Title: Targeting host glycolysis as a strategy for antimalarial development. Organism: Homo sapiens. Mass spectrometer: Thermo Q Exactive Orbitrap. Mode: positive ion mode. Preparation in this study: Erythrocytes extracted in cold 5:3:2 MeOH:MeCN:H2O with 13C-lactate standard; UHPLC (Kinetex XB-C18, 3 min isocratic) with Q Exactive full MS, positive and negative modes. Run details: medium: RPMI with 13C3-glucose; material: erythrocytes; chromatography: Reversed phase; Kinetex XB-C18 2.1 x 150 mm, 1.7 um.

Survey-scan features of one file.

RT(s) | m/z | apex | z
121 | 295.852 | 9.3e4 | -
122 | 213.915 | 2.5e5 | -
122 | 170.918 | 1.7e5 | -
122 | 143.927 | 1.6e5 | -
122 | 125.917 | 1.5e5 | -
122 | 119.004 | 1.4e5 | -
122 | 79.055 | 1.2e5 | -
122 | 178.950 | 1.1e5 | -
123 | 141.984 | 3.4e5 | -
123 | 108.001 | 2.0e5 | -
123 | 133.975 | 1.8e5 | -
123 | 226.947 | 1.4e5 | -
123 | 98.014 | 1.3e5 | -
123 | 270.887 | 1.2e5 | -
123 | 256.960 | 2.9e5 | -
123 | 98.962 | 2.4e5 | -
123 | 142.967 | 1.5e5 | -
123 | 184.961 | 1.5e5 | -
123 | 221.949 | 1.3e5 | -
123 | 150.930 | 1.2e5 | -
124 | 153.956 | 2.9e5 | -
124 | 176.953 | 2.3e5 | -
124 | 272.191 | 1.9e5 | -
124 | 153.938 | 1.2e5 | -
124 | 114.967 | 1.1e5 | -
124 | 139.963 | 1.1e5 | -
124 | 227.201 | 8.2e4 | -
124 | 189.959 | 3.7e5 | -
124 | 156.991 | 2.4e5 | -
124 | 236.975 | 2.4e5 | -
124 | 174.954 | 2.3e5 | -
124 | 186.928 | 2.0e5 | -
124 | 155.975 | 1.8e5 | -
124 | 117.935 | 1.7e5 | -
124 | 191.956 | 1.2e5 | -
124 | 79.047 | 1.2e5 | -
124 | 165.983 | 1.1e5 | -
124 | 158.081 | 1.1e5 | -
124 | 276.873 | 9.9e4 | -
124 | 99.092 | 7.9e4 | -
